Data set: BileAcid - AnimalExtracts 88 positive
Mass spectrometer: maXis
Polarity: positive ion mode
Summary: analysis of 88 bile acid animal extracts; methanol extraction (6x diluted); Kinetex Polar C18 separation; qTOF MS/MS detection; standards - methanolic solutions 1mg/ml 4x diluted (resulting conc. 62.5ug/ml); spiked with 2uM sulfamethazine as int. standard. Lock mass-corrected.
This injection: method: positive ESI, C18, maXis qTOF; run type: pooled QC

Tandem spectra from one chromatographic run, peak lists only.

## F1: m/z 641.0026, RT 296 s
210.9761,23
239.1399,25
306.9360,20
408.8742,24
602.0294,100
641.0109,22

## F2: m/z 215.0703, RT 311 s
103.0072,16
113.9659,11
115.9799,10
121.0181,19
135.0089,14
154.9955,14
157.0800,10
166.0568,11
169.9603,11
174.0937,13
184.1099,68
186.0613,15
190.0528,18
212.1084,100

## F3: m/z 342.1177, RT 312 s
212.1063,3
268.0969,100
269.0991,16
286.1077,37
287.1116,8
332.0549,5
334.0908,3

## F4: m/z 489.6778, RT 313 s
268.0970,7
314.0864,8
319.0959,8
328.1016,26
329.1040,2
333.1117,42
334.1124,4
342.1173,100
343.1201,9
388.1062,2
489.6771,14

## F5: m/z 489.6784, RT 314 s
268.0964,7
314.0862,8
319.0963,7
328.1020,26
329.1049,3
333.1123,43
334.1128,4
342.1180,100
343.1203,9
388.1077,3
489.6780,13

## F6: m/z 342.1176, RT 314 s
212.1063,5
268.0968,100
269.1011,21
286.1071,44
287.1113,7
328.1037,3
332.0579,7
333.0541,3
334.0963,4
342.1175,2

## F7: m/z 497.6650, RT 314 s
268.0986,100
269.0993,34
286.1110,39
288.1103,8
332.0598,18
336.1171,22
341.1046,26
347.1009,7
368.0697,10
370.0736,37
371.0772,15
385.0742,7
386.0714,39
388.1181,7

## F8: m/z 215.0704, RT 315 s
123.0861,29
131.9296,54
132.9328,28
149.9390,34
153.0782,30
156.0878,39
184.1080,42
212.1071,100
213.1286,28

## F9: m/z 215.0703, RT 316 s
130.0677,49
149.9366,63
151.9405,100
192.0576,57

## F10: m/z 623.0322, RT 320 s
289.9427,5
331.9533,11
351.9597,7
393.9700,18
413.9761,13
415.9731,13
455.9874,17
457.9835,7
475.9939,21
477.9894,38
540.0053,100
541.0096,10
558.0162,30
623.0314,98

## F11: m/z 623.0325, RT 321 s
289.9441,7
331.9540,10
351.9608,8
393.9711,22
413.9782,14
415.9729,14
455.9875,18
457.9823,7
475.9931,20
477.9894,39
540.0061,100
541.0086,13
558.0173,32
623.0321,97

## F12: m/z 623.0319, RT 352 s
289.9431,8
331.9550,11
351.9612,7
393.9691,22
413.9765,14
415.9714,15
455.9862,21
457.9821,8
475.9929,22
477.9897,40
540.0062,100
541.0101,13
558.0162,33
623.0329,97

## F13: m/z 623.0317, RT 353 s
289.9432,7
331.9544,11
351.9585,6
393.9708,24
413.9761,15
415.9724,13
455.9868,18
457.9842,5
475.9934,22
477.9899,35
540.0062,100
541.0096,12
558.0169,35
623.0324,97

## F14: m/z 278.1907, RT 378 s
120.0880,6
121.0314,17
149.0231,100
167.0379,8
178.0726,5
191.0849,6
192.1030,5
193.1007,5
203.0858,8
205.0960,11

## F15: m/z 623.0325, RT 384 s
289.9439,6
331.9527,11
351.9595,7
393.9709,23
413.9777,14
415.9738,13
455.9878,17
457.9842,5
475.9952,24
477.9902,40
540.0063,100
541.0090,11
558.0179,34
623.0330,100

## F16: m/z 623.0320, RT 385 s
289.9438,7
331.9533,12
351.9610,7
393.9709,21
413.9773,14
415.9728,13
455.9872,18
457.9828,8
475.9938,22
477.9886,42
540.0060,100
541.0083,11
558.0151,35
623.0317,100

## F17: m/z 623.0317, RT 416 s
289.9446,6
331.9535,11
351.9600,7
393.9698,22
413.9755,15
415.9719,14
455.9867,20
457.9818,6
475.9937,22
477.9873,36
540.0054,96
541.0079,11
558.0164,34
623.0313,100

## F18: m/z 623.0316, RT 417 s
289.9431,7
331.9539,13
351.9591,9
393.9701,25
413.9779,16
415.9718,18
455.9861,17
457.9826,7
475.9903,19
477.9893,41
540.0054,99
541.0092,13
558.0186,31
623.0319,100

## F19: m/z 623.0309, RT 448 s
289.9432,7
331.9531,9
351.9588,8
393.9702,22
413.9777,13
415.9729,17
455.9870,20
457.9839,7
475.9934,23
477.9890,39
540.0062,100
541.0092,13
558.0159,32
623.0318,97

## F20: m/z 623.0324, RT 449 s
289.9440,7
331.9547,11
351.9611,8
393.9694,23
413.9765,15
415.9733,16
455.9865,18
457.9868,6
475.9934,21
477.9886,37
540.0064,100
541.0110,12
558.0165,34
623.0311,91

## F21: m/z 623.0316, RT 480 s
269.9368,6
289.9417,7
331.9528,13
351.9604,9
393.9695,22
413.9765,15
415.9698,11
455.9887,20
475.9938,21
477.9887,33
540.0057,100
541.0095,11
558.0159,31
623.0324,85

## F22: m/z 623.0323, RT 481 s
289.9425,5
331.9527,11
351.9633,7
393.9706,19
413.9766,12
415.9716,15
455.9868,22
457.9823,8
475.9923,24
477.9889,37
540.0055,99
541.0080,12
558.0153,33
623.0312,100

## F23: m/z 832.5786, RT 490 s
146.9830,14
164.9851,3
184.0739,100
268.0081,3
344.2408,4
355.0634,3
647.5034,4
649.5140,15
650.5137,7
651.5281,5
773.4983,8
774.5052,4
830.5745,4
832.5774,5

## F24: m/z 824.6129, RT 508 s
146.9833,13
184.0732,100
185.0759,5
186.0739,4
228.1374,4
274.0863,4
399.2112,4
617.5784,4
639.5345,10
773.4893,4
822.6187,6
824.6124,4

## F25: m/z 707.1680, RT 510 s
184.0724,39
185.0738,11
223.0594,13
225.0608,10
300.0637,11
301.0579,14
303.0227,11
355.0696,11
356.0710,14
357.0642,22
360.0311,17
361.0253,10
374.0895,10
707.1679,100

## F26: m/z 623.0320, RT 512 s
289.9437,8
331.9534,12
351.9594,8
393.9697,22
413.9766,15
415.9726,14
455.9882,23
457.9851,7
475.9926,24
477.9885,40
540.0065,100
541.0090,13
558.0177,35
623.0321,100

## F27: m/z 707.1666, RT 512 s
168.0556,6
184.0714,100
185.0756,22
225.0382,8
299.0538,6
301.0637,9
301.1434,6
321.2601,5
356.0697,7
357.0668,6
707.1689,22

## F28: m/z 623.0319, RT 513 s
331.9547,11
351.9587,6
393.9715,19
413.9777,13
415.9729,11
455.9865,17
457.9810,5
475.9938,19
477.9894,34
478.9874,5
540.0060,94
541.0088,11
558.0166,30
623.0324,100

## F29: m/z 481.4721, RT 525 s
107.0877,6
109.0955,6
196.1721,5
198.1833,29
225.2287,25
226.2154,78
227.2256,8
238.2128,6
243.2383,9
282.2809,100
283.2817,16
310.3212,8
311.3146,7
328.1129,6

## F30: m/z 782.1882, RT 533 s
146.9844,3
184.0736,100
301.0547,2
357.0742,3
361.0294,3
782.1940,15
